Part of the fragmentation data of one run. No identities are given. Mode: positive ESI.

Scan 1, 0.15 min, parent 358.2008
major: 341.094	256.965. moderate: 358.202	313.135	297.993. minor: 317.020	214.959	98.974	228.095	215.022	165.074	196.923	341.152	229.047	88.113	298.948	149.024.

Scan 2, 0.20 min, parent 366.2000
major: 279.082	88.109. moderate: 223.097	201.039	324.182	282.171	283.163	181.054	265.114. minor: 349.283	100.108	88.073	139.010	127.082	283.118	84.078.

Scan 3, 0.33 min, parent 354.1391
major: 131.028	247.107. moderate: 337.099	317.042	189.067	319.104	59.049	309.099. minor: 265.117	301.095	251.060	163.031	171.058.

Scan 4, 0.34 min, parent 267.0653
major: 189.010. moderate: 121.023. minor: 77.037	93.032	98.977.

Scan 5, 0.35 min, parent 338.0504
major: 207.064	303.122	321.134	159.044. moderate: 114.894	226.107	112.899	275.120	177.054	179.072	96.921. minor: 254.850	255.142	242.018	195.068	179.037	285.105	280.058.

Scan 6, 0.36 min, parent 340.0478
major: 176.008	176.065	286.768	114.894	323.091	305.129	93.943	112.898. moderate: 257.852	176.027	257.991	176.041	254.857	160.035	242.083	286.985	323.113	183.005.

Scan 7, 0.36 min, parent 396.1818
major: 232.091	149.993	298.022	114.893	314.001	313.983	150.006	314.092	112.898	261.925	396.185	314.026	136.935	220.027	214.848	134.014. moderate: 96.923	88.110.

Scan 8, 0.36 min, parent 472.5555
major: 292.875	112.896. moderate: 136.940	316.921	276.902	308.848	218.947. minor: 234.917	308.909	114.893	374.883	338.688	210.868	270.828	308.739	314.994	226.108.

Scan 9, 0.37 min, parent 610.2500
major: 434.214	276.903	316.925	136.940	218.943	234.917	347.998	112.895	294.877	292.877	414.901	300.943	332.895	564.923. moderate: 114.892	293.888	138.938	446.022.

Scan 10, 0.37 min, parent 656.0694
major: 294.873	557.861	292.875	459.885	475.856	295.876	136.940	112.897	474.853	114.892	556.855	316.920. moderate: 278.897	458.878	332.896	218.946	573.839	138.940.

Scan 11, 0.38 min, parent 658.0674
major: 292.874	316.920	136.940	294.872	234.917	480.923	300.949	622.215	218.944	112.896	332.893	472.858	296.872	559.861	276.902	556.854	318.916	474.847.

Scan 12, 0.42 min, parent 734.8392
major: 734.840	292.876	554.858	456.884	472.858	636.867. moderate: 316.920	538.880	570.831	234.913	276.899	112.896	136.941	636.839	480.926	218.943	300.944	332.894.

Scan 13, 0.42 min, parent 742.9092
major: 742.909	562.929	300.946	480.929	316.921	464.953	578.906	218.943. moderate: 398.922	644.933	546.960	136.939	382.949	234.917	284.971	660.916	292.873	496.900.

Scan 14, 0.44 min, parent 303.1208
major: 303.120	138.939. moderate: 220.942	207.066	136.940	159.044. minor: 258.936	218.942	275.130	94.929	204.930	195.064	122.925	202.970	204.965	160.900	220.898	221.029.

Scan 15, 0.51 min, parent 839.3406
major: 453.166	425.136. moderate: 839.340.

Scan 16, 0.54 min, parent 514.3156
major: 514.315	415.212	100.114	119.086. moderate: 135.081	281.139	83.088. minor: 512.679	55.058	303.124	295.118	397.202.

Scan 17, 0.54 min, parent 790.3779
major: 387.181	404.207	790.379. moderate: 267.123. minor: 105.071	453.170	121.066	281.105	369.172.

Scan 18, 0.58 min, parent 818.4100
major: 415.212	432.239	387.180	818.414. moderate: 404.207	119.085	281.138. minor: 135.080	267.122.

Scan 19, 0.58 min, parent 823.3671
major: 437.194	823.368	409.162.

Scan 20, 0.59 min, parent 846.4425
major: 415.210	432.237. moderate: 846.442	119.085	281.138	135.080. minor: 397.201	295.118.

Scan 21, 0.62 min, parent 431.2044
major: 133.064	297.133. moderate: 279.125	415.213	414.200	119.086	395.294	151.075. minor: 262.113	120.092	129.052	147.064	135.084	413.202	105.069	111.043	396.185.

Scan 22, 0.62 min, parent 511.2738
major: 453.165	511.280	97.076	437.193. minor: 440.320	70.064	96.921.

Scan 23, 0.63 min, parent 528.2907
major: 528.298	415.210	119.085	468.123. moderate: 454.173	327.199	475.371	334.059	260.006	304.054	511.388	135.078	248.023	468.142. minor: 232.027	281.137	206.005	114.091.

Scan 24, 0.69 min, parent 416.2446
major: 119.085	120.089. moderate: 135.080	136.084	282.142. minor: 107.085	281.138	133.064	91.055	398.204	117.069	296.122	108.089.

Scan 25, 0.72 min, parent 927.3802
major: 513.180	927.382	867.362	453.160. moderate: 513.121.

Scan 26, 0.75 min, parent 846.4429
major: 415.211	432.238. moderate: 846.442	119.086	281.139. minor: 135.081	397.202	295.118.

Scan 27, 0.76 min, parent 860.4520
major: 429.228	446.254. moderate: 415.213	432.240	119.086. minor: 133.101	295.149	437.196	281.139	726.314.

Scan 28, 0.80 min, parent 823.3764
major: 437.194	823.379	409.170. moderate: 455.170	453.169. minor: 454.170	438.197.

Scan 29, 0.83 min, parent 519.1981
major: 437.195	459.176	519.198. moderate: 416.217. minor: 502.298	119.086	343.115.

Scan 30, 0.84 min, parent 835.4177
major: 421.218	835.418	437.193. minor: 420.205	287.145.

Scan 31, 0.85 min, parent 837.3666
major: 453.168	423.157	837.377. moderate: 422.224	423.222	421.218	437.196. minor: 438.198	439.201.

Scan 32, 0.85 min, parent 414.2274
major: 397.203	119.086	414.232	263.128. moderate: 135.081	133.064	107.085	207.101. minor: 369.182	313.120	247.132	217.122	199.111	129.055	159.117	187.110	157.100	171.117.

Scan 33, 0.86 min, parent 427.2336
major: 427.234	59.062. moderate: 119.084. minor: 410.315	100.112	391.323	133.090	283.168	391.309	410.297	293.157	101.119	355.293	240.147	391.278	373.325	367.023	409.324.

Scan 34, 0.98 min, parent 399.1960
major: 399.198	343.130	119.086	338.966	287.070. moderate: 299.158	256.963	100.114	227.050	199.071	283.110	321.210	279.120	339.181	235.141. minor: 263.122	339.223	175.015.

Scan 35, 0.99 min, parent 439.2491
major: 119.086	439.251	261.112. moderate: 133.065	111.042	100.114	403.325. minor: 421.332	83.047	101.108	91.058	379.171	305.126	173.128	319.161	240.149	239.150	375.313.

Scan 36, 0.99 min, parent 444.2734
major: 427.213	119.086	399.197	343.132. moderate: 59.064	265.140	399.238	363.328	409.337	133.063	426.367	390.340	60.065. minor: 100.113	293.138	409.300	279.131	235.144.

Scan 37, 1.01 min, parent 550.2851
major: 550.281	267.172	533.338	505.222. moderate: 211.109	155.046	98.984	399.182	515.373	105.070	119.049. minor: 265.108	284.195	385.162	533.257	477.180	533.225	497.364.

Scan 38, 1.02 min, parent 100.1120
major: 55.058	83.088	100.114. minor: 53.042.

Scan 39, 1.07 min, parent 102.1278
major: 60.048	102.129. moderate: 60.083	58.069	74.099.

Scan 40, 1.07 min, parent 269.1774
major: 100.989	98.985	269.180	213.115	157.054. moderate: 156.050	155.047	100.118	82.977. minor: 212.110	233.222	80.975	143.156	144.155	109.100	57.074	101.010	227.094.

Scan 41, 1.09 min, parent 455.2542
major: 455.253	59.063. minor: 437.326	395.168	391.352	437.366	397.160	438.346	319.262	100.111.

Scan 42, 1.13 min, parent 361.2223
major: 240.986	129.017	185.082	259.151	163.072	301.043. moderate: 111.009	301.142	164.078	139.003	344.156	344.229	100.115	98.979	301.212	276.148	257.020	213.078.

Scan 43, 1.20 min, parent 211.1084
major: 98.983	127.065	169.104	169.118	127.054. moderate: 169.973	155.040	194.086	59.054	127.081	110.020.

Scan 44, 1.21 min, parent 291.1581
major: 133.066	274.189	243.252	206.083	81.072	59.067	190.129	273.223	150.105	141.091	99.046. moderate: 161.097	123.079	93.066.

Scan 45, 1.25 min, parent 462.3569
major: 462.363	445.331	223.169	427.315	221.151	251.116. moderate: 417.220	100.112	391.300	133.064	409.312	133.106	399.330	249.114	187.149	205.154	119.084	250.123.

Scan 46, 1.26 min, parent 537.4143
major: 537.416	519.399	520.414	501.387. moderate: 484.379	502.392	520.235	501.406	477.154	502.412	483.380	406.305	405.300	479.181	377.264	438.364	457.353. minor: 477.296.

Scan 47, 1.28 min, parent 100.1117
major: 55.058	83.088	100.114. minor: 53.042.

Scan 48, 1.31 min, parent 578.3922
major: 520.338. moderate: 578.387	184.073	502.327. minor: 451.165.

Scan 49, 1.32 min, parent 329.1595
major: 268.264	98.984	253.002	174.991	329.162	129.018	176.990. moderate: 139.002	185.079	250.995	213.078	157.012	217.036. minor: 100.112	111.005	183.083	80.978	270.137.

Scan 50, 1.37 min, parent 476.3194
major: 431.174	476.320	74.098. moderate: 435.113. minor: 375.111	393.213	459.284	335.180	223.052	243.017	459.335.

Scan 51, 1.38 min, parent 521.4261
major: 184.074	503.333	185.077	104.108. moderate: 105.111	125.000. minor: 86.098	519.684	338.279	444.262	258.111	166.063.

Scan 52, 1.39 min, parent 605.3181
major: 605.324. moderate: 317.181	59.063	547.345	545.393	545.301. minor: 506.293	425.154	365.281	564.203	506.334	545.335	509.287	377.219	376.222	545.262	501.117	441.180.

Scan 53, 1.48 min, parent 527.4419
major: 527.441	59.063. minor: 467.145	510.411	386.280	510.322	425.213	426.220	125.106	125.072	469.343	509.369	184.077	525.778	426.158	219.173	492.383	491.308.

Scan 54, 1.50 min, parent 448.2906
major: 448.291	403.233	329.159. moderate: 185.081	361.222	273.098	259.153	129.018	157.013	217.035	213.075. minor: 139.002	269.139	431.177.

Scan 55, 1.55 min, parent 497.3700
major: 184.074	479.333	185.076	104.108. moderate: 125.000	314.277	105.111. minor: 86.098	495.761	420.260	166.063	258.111.

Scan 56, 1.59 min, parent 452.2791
major: 389.342	452.277	417.339	100.114	399.326	279.234	239.148. moderate: 353.316	435.343	83.086	435.366	392.168	319.262	305.249	133.087. minor: 435.148	223.173	265.225.

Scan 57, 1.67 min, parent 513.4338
major: 328.205	327.201	496.394	133.086	457.152. moderate: 89.060	177.112	134.089	178.116	478.395	409.156. minor: 250.983	90.064	240.151	283.175	284.174	511.786	222.141.

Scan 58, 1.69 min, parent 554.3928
major: 496.340. moderate: 554.392	184.073	478.328. minor: 104.107.

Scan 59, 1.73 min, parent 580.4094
major: 522.356. moderate: 580.406	184.073	504.346.

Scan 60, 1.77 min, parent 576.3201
major: 576.321	435.170	477.216. moderate: 229.002	559.302	100.113	379.110	183.040. minor: 559.270	459.260	518.311	558.457	165.029	423.211	425.224	533.259	494.472	379.087.

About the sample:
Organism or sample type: Homo sapiens
Treatment: rest
Material: plasma
Clinical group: scleroderma with PAH
Method: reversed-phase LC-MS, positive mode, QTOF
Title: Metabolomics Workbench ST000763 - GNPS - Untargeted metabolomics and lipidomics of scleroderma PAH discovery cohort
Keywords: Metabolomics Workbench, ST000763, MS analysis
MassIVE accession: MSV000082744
